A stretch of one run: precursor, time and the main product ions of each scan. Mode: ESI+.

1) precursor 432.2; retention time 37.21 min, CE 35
387.1:999 281.2:98 369.2:68 267.0:57 263.2:37

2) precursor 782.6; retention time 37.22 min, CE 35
722.4:999 723.6:397 598.5:115 721.4:99 502.5:98 520.4:56 599.5:45 737.6:24 764.7:23

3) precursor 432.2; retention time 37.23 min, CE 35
388.2:999 387.3:187 370.1:89 282.2:56 281.1:55 415.4:29 268.0:28 267.0:26

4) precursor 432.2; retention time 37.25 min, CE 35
387.2:999 281.1:91 369.2:73 267.2:43 263.0:25

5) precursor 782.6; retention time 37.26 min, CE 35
722.5:999 723.4:586 721.8:225 502.4:206 599.4:131 598.7:122 520.4:110 598.1:81 737.3:74 764.4:45 641.9:45 483.9:24 382.5:23 471.7:23 459.3:21 317.1:21 406.4:21 525.5:20 645.7:20

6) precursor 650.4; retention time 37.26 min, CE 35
184.0:999 632.3:85 394.2:63 478.2:50 496.3:48 509.4:36 614.9:27 551.4:25 605.3:23 538.6:22 552.5:21 587.5:20

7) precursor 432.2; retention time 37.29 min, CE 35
387.1:999 281.2:88 369.2:62 267.2:48 263.2:26

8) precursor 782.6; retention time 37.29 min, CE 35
722.4:999 723.4:465 502.4:160 598.5:138 520.5:109 721.3:107 599.5:82 764.5:63 697.3:26 719.1:22 763.4:21

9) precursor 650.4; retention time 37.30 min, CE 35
184.2:999 551.4:44 605.4:40 496.4:37 394.3:31 567.3:27 632.4:25

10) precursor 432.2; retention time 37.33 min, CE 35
387.1:999 281.1:86 369.1:84 267.0:41 263.2:28

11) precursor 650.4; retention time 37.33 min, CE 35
184.2:999 632.5:49 647.1:30 432.2:29 496.4:28 605.4:26 394.4:21

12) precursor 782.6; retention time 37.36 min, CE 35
722.4:999 723.5:449 520.5:181 502.4:130 598.5:115 721.3:107 764.3:82 599.4:60 501.7:29 486.7:28 683.5:27 641.6:26 363.2:22 765.3:21 542.7:21 513.6:20

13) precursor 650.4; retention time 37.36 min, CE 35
184.1:999 394.4:41 632.6:35 496.2:24 412.4:23 478.4:23

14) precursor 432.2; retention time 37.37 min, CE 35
387.2:999 369.1:100 281.2:83 267.1:40 414.4:30

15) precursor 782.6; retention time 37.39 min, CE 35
722.5:999 723.5:263 721.6:172 502.5:130 598.8:119 520.4:85 599.6:76 764.5:29 718.8:27 576.4:22

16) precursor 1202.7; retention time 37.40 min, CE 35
1037.5:999 1142.8:833 968.8:743 1143.5:687 559.4:647 688.3:607 970.9:605 1159.1:560 905.4:547 1036.9:517 1118.9:403 771.6:342 401.1:324 1046.7:280 970.2:239 1084.3:225 1171.7:210 424.3:203 1160.5:187 1127.8:180 837.5:178 428.8:126 973.2:124 610.5:117 1113.3:56

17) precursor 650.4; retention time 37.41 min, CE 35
184.1:999 496.4:51 587.3:41 632.5:38 394.2:24 576.6:23 478.5:22

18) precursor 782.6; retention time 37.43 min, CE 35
722.4:999 723.4:610 502.5:190 721.7:175 599.5:128 598.6:111 520.3:80 737.6:63 764.1:47 735.5:38 518.3:37 476.3:34 718.0:32 475.4:30 772.8:26 345.5:26 719.3:24 750.1:24 334.6:24 479.6:22 396.1:22 597.8:22 512.2:21

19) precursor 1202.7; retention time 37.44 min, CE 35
1160.2:999 1160.9:825 1159.6:488 1007.6:431 572.5:327 851.2:281 1144.0:270 1045.7:253 1004.5:247 1142.4:242 968.3:233 1099.4:225 941.9:191 918.5:181 967.1:165 693.5:149 649.6:147 948.7:136 1118.7:131 838.8:119 466.1:96 524.1:69

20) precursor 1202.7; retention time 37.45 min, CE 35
1159.3:999 1158.7:550 1141.6:366 603.3:304 610.2:209 849.7:208 782.2:180 1022.3:160 1142.6:157 896.8:140 556.3:133 988.6:126 901.8:125 1007.7:121 1053.5:112 846.2:100 963.6:97 993.8:94 1177.3:88 1036.7:86 791.4:85 1031.6:81 970.8:79 1035.8:79 1176.5:58 568.4:40 1084.5:28

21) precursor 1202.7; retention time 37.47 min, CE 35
1160.6:999 1150.8:486 1118.9:386 965.9:209 797.5:200 465.3:190 882.5:190 424.2:169 1159.5:129 1144.1:129 987.5:114 428.5:107 930.5:105 1052.7:93 788.7:91 601.3:76 603.3:74 1143.2:59 1017.7:41

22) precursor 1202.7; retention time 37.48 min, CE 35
1035.7:999 1158.7:809 1141.7:710 1159.5:532 1142.6:498 535.6:463 1135.2:452 1129.4:451 518.4:394 600.4:337 817.5:336 1017.5:308 805.3:305 969.0:289 935.8:260 965.3:252 613.4:220 1037.9:196 602.5:181 524.1:176 966.0:157 438.2:149 606.1:144 465.1:136 585.1:104

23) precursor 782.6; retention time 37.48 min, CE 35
722.4:999 723.4:405 520.4:98 502.6:81 598.5:72 764.5:67 599.7:55 597.7:32 763.7:27 467.6:22 612.5:20

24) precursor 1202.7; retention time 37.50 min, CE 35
1160.4:999 865.1:364 1116.7:359 969.5:296 602.4:283 588.4:273 427.4:252 918.6:244 1106.8:240 958.7:234 523.2:205 640.5:187 1157.5:143 527.2:116 966.1:112 951.4:106 1142.1:100 1036.0:81 1098.3:57 696.7:51 967.1:44 346.4:38 499.6:23

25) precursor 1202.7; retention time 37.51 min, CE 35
1158.1:999 713.6:457 1159.8:455 805.4:432 1141.8:396 684.7:332 629.2:313 965.4:271 1142.7:268 494.2:267 1157.5:260 966.8:246 964.4:210 602.5:143 1036.0:123 380.3:119 969.5:114 995.1:114 762.6:69 1095.9:69

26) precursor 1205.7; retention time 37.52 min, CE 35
1161.7:999 1164.7:714 1160.9:590 1143.8:542 421.7:459 971.6:309 1159.6:272 1142.4:251 884.9:230 1128.4:229 1105.7:228 860.2:215 1187.0:205 1117.4:198 966.7:198 758.4:178 426.4:145 1007.8:142 1090.8:139 900.3:138 856.9:137 604.6:129 1030.5:124 1131.6:115 992.7:106 1011.1:100 614.7:91 824.2:81

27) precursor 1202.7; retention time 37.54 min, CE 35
1159.9:999 1159.0:605 1160.8:516 1128.0:369 903.7:326 556.2:315 1142.4:264 1042.2:207 1130.5:198 1186.6:186 776.8:182 1100.5:154 557.4:128 925.7:116 603.3:110 1052.5:102 782.7:102 1048.3:67 415.3:48 966.8:43

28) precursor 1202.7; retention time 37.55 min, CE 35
1141.8:999 1159.7:720 965.5:400 1117.8:308 1163.1:302 1123.9:294 1105.6:275 1185.7:240 439.4:233 859.6:229 606.5:213 1058.8:182 823.5:169 1024.6:154 784.9:144 924.9:134 1077.2:126 1142.7:104 1083.5:101 964.6:73 1012.3:70 1158.9:69 473.0:61 865.6:58 1115.6:51 603.6:50 615.5:50 491.4:47

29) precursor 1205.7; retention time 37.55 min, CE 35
1160.8:999 1161.5:740 966.4:234 423.1:204 1102.7:198 1187.2:190 965.6:185 968.6:160 1036.6:151 1144.9:134 967.6:131 1118.6:124 603.1:114 1143.5:100 807.3:91 948.6:77 473.9:66 1159.7:65 557.3:60 1178.5:56 1019.9:43 543.5:34 430.7:30

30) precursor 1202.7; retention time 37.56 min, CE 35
1157.6:999 1139.8:661 1158.7:581 1141.0:524 1156.8:486 806.7:485 495.6:384 979.7:325 1116.5:316 964.5:305 614.3:263 550.0:259 899.4:225 384.4:223 1003.8:221 367.4:216 852.0:199 842.5:192 969.5:186 792.1:186 839.3:168 612.4:144 1115.8:141 1070.3:138 613.1:131 524.4:127 1083.8:126 731.9:124

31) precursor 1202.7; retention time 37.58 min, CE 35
1159.8:999 1160.9:808 1142.6:665 1143.5:593 1036.8:561 558.0:559 953.5:531 1158.8:490 686.9:420 940.6:414 605.4:398 824.9:398 1010.0:387 967.9:261 1176.8:246 1145.0:231 887.7:219 570.3:212 1002.4:195 1117.7:174 1116.6:166 1076.7:159 604.4:117 1102.1:110 989.5:81

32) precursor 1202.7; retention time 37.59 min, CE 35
1159.7:999 1158.7:987 1056.8:671 1135.8:620 1084.7:546 1116.5:420 968.7:339 619.1:338 1164.8:328 1047.3:310 523.4:254 1141.7:238 1008.7:231 1129.4:230 423.1:200 1157.4:179 771.5:170 1059.0:168 1043.1:164 734.8:156 926.8:155 482.0:129 1140.3:115 1024.8:98 840.8:84 363.2:80 556.5:45

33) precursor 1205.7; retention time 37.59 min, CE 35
1160.3:999 1161.3:658 1036.8:317 1143.6:291 1176.0:290 1089.0:263 949.3:238 971.0:191 1020.5:173 1123.7:163 1099.7:145 531.1:141 1144.6:132 1177.7:125 1162.1:125 1193.2:118 591.3:109 607.5:108 603.4:100 977.4:99 646.6:96 804.7:86 1092.9:83 895.1:79 1009.8:69 425.2:58 598.3:50 616.5:43

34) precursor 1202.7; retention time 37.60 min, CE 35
1157.6:999 1183.5:709 1158.6:448 1035.1:431 1142.8:419 964.6:414 614.3:394 755.6:381 1036.9:356 1086.8:351 1170.9:337 853.5:319 969.9:304 1070.5:287 1049.7:284 779.1:271 598.3:260 656.1:242 920.2:236 496.6:206 1041.1:202 1127.8:200 921.4:198 1121.7:178 970.6:174 540.3:169 1056.9:158 1141.6:145

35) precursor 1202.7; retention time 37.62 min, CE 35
1160.5:999 1159.5:853 1142.8:822 1132.8:727 695.7:621 1158.7:581 1021.7:497 1144.5:437 383.4:392 696.9:332 761.4:324 1118.9:298 1035.7:224 970.1:197 883.4:169 558.6:168 800.5:163 892.5:136 678.7:116 1037.0:116 377.6:69

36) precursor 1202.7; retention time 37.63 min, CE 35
1159.0:999 821.6:809 1082.5:742 1165.3:563 843.0:495 1142.9:454 806.4:381 566.1:352 1140.6:328 863.9:319 608.6:291 1141.6:271 604.9:247 602.3:247 730.6:244 1182.8:221 1130.2:212 477.2:200 1157.7:166 1101.1:160 792.5:159 465.4:134 800.1:130 536.2:125 802.7:114 970.2:109 1159.7:93 557.3:86

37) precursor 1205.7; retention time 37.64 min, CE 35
684.6:999 529.4:423 1136.0:386 1161.5:369 1144.3:361 1064.7:326 972.8:321 1165.6:297 1159.9:267 701.4:258 356.8:256 1054.5:190 558.6:173 1131.6:159 846.6:119 754.7:81 1153.8:75 601.0:69 891.2:63

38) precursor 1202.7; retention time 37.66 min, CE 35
809.2:999 1063.5:892 970.8:866 1185.4:775 629.6:708 1167.3:690 502.7:639 967.6:629 1136.6:621 1083.5:604 789.5:579 1000.4:491 580.4:468 1158.4:444 884.4:393 571.4:359 1036.1:359 1142.8:325 561.3:316 1010.8:299 860.7:273 1160.6:205 1143.9:186 934.3:168 1055.5:154 1160.0:119 507.5:95

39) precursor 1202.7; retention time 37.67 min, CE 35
1141.7:999 1142.6:777 1128.4:478 1036.5:432 1158.5:365 613.4:343 467.3:316 619.5:294 971.3:267 557.4:267 850.4:244 884.6:210 1118.3:155 1082.5:151 1080.7:141 580.2:135 748.7:131 1051.9:117 796.7:117 1135.9:80 1160.0:71 370.2:66 504.2:61 1184.3:52 746.4:42

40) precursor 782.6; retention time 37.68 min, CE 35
722.4:999 723.5:360 598.6:120 520.5:95 599.6:76 502.5:73 764.3:45 597.7:44 641.6:34 576.8:33 519.7:24

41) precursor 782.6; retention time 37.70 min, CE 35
722.5:999 723.5:339 598.6:150 721.6:108 502.4:105 520.5:61 765.2:45 641.3:41 597.9:38 599.5:36 367.1:23

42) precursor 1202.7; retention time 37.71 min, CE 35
1160.5:999 1171.9:838 953.7:739 867.3:639 1159.8:636 1113.8:563 884.3:559 1182.1:493 1131.7:461 1072.1:416 1186.0:401 851.4:381 906.0:357 1134.0:309 375.7:304 971.0:259 1028.5:244 899.2:233 853.5:223 1037.3:200 1019.8:191 599.2:146 1142.8:119 671.0:113 1138.2:93

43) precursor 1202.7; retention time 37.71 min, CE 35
1159.8:999 1185.5:913 833.7:751 1140.8:706 1007.3:639 1130.6:586 1158.7:497 701.3:472 1141.7:436 641.8:415 598.5:310 1036.4:305 700.7:291 870.1:287 899.8:262 1094.2:248 821.6:125 1057.7:122 1106.3:118 367.0:83

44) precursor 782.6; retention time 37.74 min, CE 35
722.4:999 723.5:363 598.5:144 599.5:71 502.5:61 520.3:60 737.1:35 764.5:35 641.5:22

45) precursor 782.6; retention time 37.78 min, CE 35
722.4:999 723.4:445 721.3:184 502.6:180 598.6:137 520.2:127 599.4:115 741.6:44 750.8:29 736.7:28 459.3:28 385.4:25 695.4:24 349.8:22 747.1:22 564.2:22

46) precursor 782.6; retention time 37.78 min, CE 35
724.5:999 723.4:521 503.5:402 738.4:362 765.6:299 696.4:275 520.2:260 611.5:227 317.0:217 554.8:184 521.5:176 642.9:163 511.5:160 698.4:144 281.3:144 586.8:135 756.2:132 665.9:129 439.2:125 663.9:124 600.4:122 569.2:118 748.3:118 468.4:116 631.4:116 642.3:113 459.7:112 685.8:107

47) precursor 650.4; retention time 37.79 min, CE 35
184.2:999 632.2:120 614.6:55 478.5:45 394.2:31 496.6:27 538.6:24 641.0:23 379.4:20

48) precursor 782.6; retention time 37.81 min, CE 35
722.5:999 723.6:390 721.8:276 598.6:174 502.4:141 599.6:87 520.4:84 764.4:26 597.8:21

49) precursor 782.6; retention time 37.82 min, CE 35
724.6:999 521.3:540 723.7:328 765.1:323 600.4:218 603.2:207 696.4:200 539.7:181 503.4:172 317.5:148 653.0:127 437.3:126 457.1:125 559.4:115 351.4:112 720.3:112 537.3:104 685.2:103 453.4:103 573.0:101 334.7:101 753.2:100 641.2:100 598.7:99 314.0:91 421.2:87 700.0:85 663.3:81

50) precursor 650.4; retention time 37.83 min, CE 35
184.1:999 394.5:29 632.6:26 614.4:25 553.3:24 552.3:23 496.5:20

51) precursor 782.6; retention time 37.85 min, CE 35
722.4:999 723.5:443 599.6:161 502.5:141 598.5:111 520.4:55 718.9:44 764.3:37 683.3:37 720.7:27 577.7:24 602.4:23 597.5:22 526.4:21

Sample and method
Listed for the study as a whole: Medicago truncatula, blank sample
MS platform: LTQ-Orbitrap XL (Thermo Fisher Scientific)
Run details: tissue: shoot; treatment: 13C-labeled; organism: Medicago truncatula; cultivar: Jemalong A17
Title: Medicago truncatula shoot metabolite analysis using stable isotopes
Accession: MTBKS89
